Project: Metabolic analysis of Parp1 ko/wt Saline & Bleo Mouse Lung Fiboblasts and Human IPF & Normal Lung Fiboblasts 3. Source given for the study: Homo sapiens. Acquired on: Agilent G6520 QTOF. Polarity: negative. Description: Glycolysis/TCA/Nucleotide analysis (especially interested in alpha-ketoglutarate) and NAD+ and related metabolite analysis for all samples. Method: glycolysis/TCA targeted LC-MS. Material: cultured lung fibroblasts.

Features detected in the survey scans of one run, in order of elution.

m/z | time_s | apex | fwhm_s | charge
310.900 | 962 | 1.0e3 | 75 | -
268.899 | 962 | 7.0e2 | 13 | -
193.052 | 962 | 6.1e2 | 7 | -
290.903 | 962 | 5.5e2 | 34 | -
984.002 | 963 | 1.2e3 | 44 | -
193.055 | 963 | 5.9e2 | 20 | -
313.908 | 963 | 5.3e2 | 15 | -
279.228 | 963 | 4.6e2 | 17 | -
196.905 | 964 | 6.9e2 | 9 | -
1005.969 | 965 | 1.1e3 | 77 | -
119.136 | 966 | 1.1e3 | 8 | -
289.906 | 966 | 7.5e2 | 15 | -
116.970 | 966 | 6.8e2 | 8 | -
161.840 | 966 | 6.8e2 | 17 | -
396.860 | 967 | 6.1e2 | 8 | -
489.283 | 967 | 5.7e2 | 20 | -
248.042 | 967 | 5.6e2 | 23 | -
253.216 | 967 | 5.3e2 | 64 | -
214.914 | 968 | 4.8e2 | 8 | -
284.267 | 969 | 1.1e3 | 103 | -
223.023 | 969 | 5.8e2 | 7 | -
285.098 | 970 | 1.0e3 | 43 | -
171.135 | 971 | 6.9e2 | 14 | -
299.004 | 971 | 6.7e2 | 52 | -
211.931 | 971 | 6.0e2 | 23 | -
581.956 | 971 | 5.8e2 | 28 | -
121.031 | 972 | 6.8e2 | 21 | -
227.203 | 972 | 6.5e2 | 5 | -
1063.019 | 973 | 7.3e2 | 44 | -
311.908 | 973 | 6.3e2 | 33 | -
488.282 | 973 | 4.5e2 | 9 | -
325.018 | 974 | 7.5e2 | 14 | -
129.090 | 974 | 4.9e2 | 7 | -
214.911 | 976 | 7.8e2 | 12 | -
313.907 | 976 | 5.6e2 | 34 | -
116.973 | 976 | 5.2e2 | 9 | -
909.059 | 976 | 4.6e2 | 15 | -
332.917 | 979 | 6.2e2 | 15 | -
195.031 | 979 | 5.6e2 | 47 | -
174.954 | 980 | 9.6e2 | 25 | -
173.955 | 980 | 9.3e2 | 22 | -
176.045 | 980 | 8.6e2 | 91 | -
116.966 | 981 | 6.9e2 | 9 | -
208.070 | 983 | 5.1e2 | 14 | -
269.246 | 983 | 4.8e2 | 26 | -
470.249 | 983 | 4.7e2 | 7 | -
171.137 | 984 | 9.0e2 | 31 | -
121.028 | 984 | 6.5e2 | 13 | -
116.071 | 984 | 6.1e2 | 17 | -
693.966 | 984 | 5.1e2 | 14 | -
433.292 | 984 | 4.9e2 | 28 | -
487.282 | 985 | 8.6e2 | 8 | -
314.904 | 985 | 7.1e2 | 11 | -
1005.978 | 985 | 6.9e2 | 6 | -
208.068 | 985 | 6.2e2 | 20 | -
994.035 | 985 | 5.7e2 | 15 | -
352.853 | 985 | 5.6e2 | 11 | -
289.909 | 985 | 5.5e2 | 21 | -
196.902 | 986 | 6.0e2 | 28 | -
540.049 | 986 | 5.0e2 | 7 | -
177.038 | 987 | 5.8e2 | 6 | -
129.090 | 987 | 5.4e2 | 11 | -
364.889 | 988 | 9.9e2 | 33 | -
299.004 | 988 | 5.9e2 | 29 | -
171.101 | 988 | 5.6e2 | 8 | -
882.018 | 988 | 5.3e2 | 47 | -
292.888 | 989 | 1.1e3 | 15 | -
119.135 | 989 | 9.7e2 | 8 | -
161.841 | 989 | 5.7e2 | 40 | -
195.810 | 989 | 5.1e2 | 5 | -
199.168 | 990 | 6.4e2 | 9 | -
856.977 | 990 | 5.7e2 | 13 | -
263.050 | 990 | 4.6e2 | 9 | -
487.286 | 991 | 1.0e3 | 15 | -
197.807 | 991 | 8.9e2 | 35 | -
116.966 | 992 | 7.7e2 | 9 | -
281.248 | 992 | 7.5e2 | 41 | -
350.856 | 993 | 5.4e2 | 12 | -
314.029 | 993 | 5.2e2 | 10 | -
984.007 | 994 | 1.1e3 | 9 | -
195.907 | 994 | 6.2e2 | 17 | -
470.254 | 995 | 4.7e2 | 55 | -
728.995 | 995 | 4.6e2 | 27 | -
270.936 | 995 | 4.5e2 | 23 | -
152.935 | 996 | 5.2e2 | 15 | -
332.913 | 996 | 4.8e2 | 13 | -
143.108 | 997 | 8.9e2 | 29 | -
337.898 | 997 | 4.8e2 | 11 | -
983.993 | 999 | 1.1e3 | 5 | -
1007.986 | 999 | 5.3e2 | 29 | -
173.958 | 1000 | 8.1e2 | 15 | -
396.863 | 1000 | 6.4e2 | 36 | -
438.960 | 1000 | 5.0e2 | 9 | -
223.019 | 1000 | 4.9e2 | 9 | -
136.891 | 1001 | 5.5e2 | 51 | -
119.135 | 1002 | 1.2e3 | 15 | -
130.088 | 1002 | 7.7e2 | 5 | -
173.955 | 1003 | 9.0e2 | 12 | -
314.909 | 1003 | 7.1e2 | 7 | -
581.952 | 1003 | 5.5e2 | 10 | -
257.819 | 1003 | 4.8e2 | 27 | -
635.354 | 1003 | 4.5e2 | 30 | -
350.856 | 1004 | 5.8e2 | 7 | -
155.946 | 1004 | 4.8e2 | 30 | -
487.281 | 1005 | 8.3e2 | 9 | -
489.288 | 1005 | 5.3e2 | 14 | -
287.909 | 1006 | 8.9e2 | 24 | -
176.983 | 1006 | 5.8e2 | 8 | -
152.938 | 1006 | 4.7e2 | 15 | -
289.906 | 1007 | 4.6e2 | 8 | -
261.058 | 1008 | 1.1e3 | 38 | -
241.216 | 1008 | 9.7e2 | 31 | -
257.925 | 1009 | 7.4e2 | 43 | -
335.899 | 1009 | 4.9e2 | 9 | -
173.957 | 1010 | 8.5e2 | 29 | -
259.918 | 1010 | 5.8e2 | 24 | -
293.178 | 1010 | 5.3e2 | 24 | -
313.905 | 1010 | 5.2e2 | 13 | -
287.912 | 1012 | 1.0e3 | 17 | -
310.903 | 1012 | 7.7e2 | 10 | -
433.301 | 1013 | 4.7e2 | 9 | -
338.970 | 1013 | 4.5e2 | 13 | -
174.957 | 1014 | 1.0e3 | 6 | -
193.054 | 1014 | 8.2e2 | 15 | -
116.968 | 1014 | 7.4e2 | 9 | -
208.073 | 1014 | 5.2e2 | 29 | -
1063.018 | 1015 | 7.1e2 | 40 | -
1007.985 | 1015 | 4.6e2 | 12 | -
292.888 | 1016 | 8.7e2 | 8 | -
143.106 | 1016 | 7.4e2 | 22 | -
314.904 | 1016 | 7.1e2 | 27 | -
978.975 | 1016 | 5.9e2 | 75 | -
309.100 | 1017 | 1.1e3 | 16 | -
330.915 | 1017 | 1.0e3 | 8 | -
121.031 | 1017 | 8.6e2 | 56 | -
329.030 | 1017 | 7.7e2 | 14 | -
116.073 | 1017 | 5.5e2 | 12 | -
310.898 | 1018 | 5.5e2 | 5 | -
209.934 | 1019 | 9.1e2 | 13 | -
176.044 | 1019 | 8.7e2 | 20 | -
116.965 | 1019 | 8.1e2 | 7 | -
257.928 | 1019 | 5.6e2 | 8 | -
330.918 | 1020 | 9.1e2 | 16 | -
366.884 | 1020 | 7.1e2 | 22 | -
257.922 | 1020 | 6.0e2 | 11 | -
227.203 | 1020 | 5.6e2 | 8 | -
174.044 | 1021 | 8.2e2 | 7 | -
176.982 | 1021 | 6.5e2 | 23 | -
168.988 | 1021 | 5.7e2 | 20 | -
235.183 | 1022 | 5.6e2 | 8 | -
187.096 | 1023 | 1.0e3 | 13 | -
982.414 | 1023 | 6.7e2 | 10 | -
180.994 | 1023 | 5.2e2 | 12 | -
288.969 | 1024 | 7.3e2 | 5 | -
261.057 | 1024 | 6.4e2 | 8 | -
199.169 | 1024 | 5.0e2 | 19 | -
160.840 | 1024 | 4.9e2 | 7 | -
313.966 | 1026 | 1.1e3 | 5 | -
238.983 | 1028 | 7.1e2 | 6 | -
503.277 | 1028 | 5.3e2 | 10 | -
253.219 | 1028 | 5.3e2 | 10 | -
227.200 | 1029 | 7.3e2 | 10 | -
174.975 | 1029 | 7.1e2 | 5 | -
177.038 | 1029 | 6.1e2 | 17 | -
285.100 | 1030 | 1.0e3 | 89 | -
1005.968 | 1030 | 7.8e2 | 67 | -
982.381 | 1030 | 7.3e2 | 7 | -
308.991 | 1030 | 7.2e2 | 11 | -
154.998 | 1031 | 7.6e2 | 20 | -
367.083 | 1032 | 7.0e2 | 21 | -
386.970 | 1032 | 5.2e2 | 7 | -
115.074 | 1033 | 9.1e2 | 28 | -
121.034 | 1033 | 5.3e2 | 18 | -
135.018 | 1034 | 8.8e2 | 14 | -
462.942 | 1034 | 7.8e2 | 7 | -
129.020 | 1035 | 6.6e2 | 5 | -
564.052 | 1035 | 6.2e2 | 10 | -
267.040 | 1036 | 5.5e2 | 6 | -
111.007 | 1036 | 4.9e2 | 14 | -
171.102 | 1037 | 5.9e2 | 63 | -
712.136 | 1038 | 1.0e3 | 12 | -
116.968 | 1038 | 9.3e2 | 15 | -
511.022 | 1038 | 5.0e2 | 10 | -
984.005 | 1039 | 1.1e3 | 74 | -
448.996 | 1039 | 1.0e3 | 6 | -
267.043 | 1040 | 9.8e2 | 8 | -
168.987 | 1040 | 5.8e2 | 16 | -
678.098 | 1041 | 7.4e2 | 12 | -
78.959 | 1041 | 7.3e2 | 13 | -
241.219 | 1041 | 6.2e2 | 11 | -
1007.993 | 1041 | 5.3e2 | 84 | -
393.047 | 1041 | 4.9e2 | 7 | -
199.171 | 1041 | 4.8e2 | 8 | -
531.088 | 1042 | 9.8e2 | 11 | -
210.931 | 1042 | 8.9e2 | 7 | -
541.026 | 1042 | 6.7e2 | 10 | -
489.280 | 1042 | 5.7e2 | 66 | -
323.001 | 1043 | 1.1e3 | 12 | -
255.086 | 1043 | 8.7e2 | 6 | -
328.969 | 1043 | 6.6e2 | 7 | -
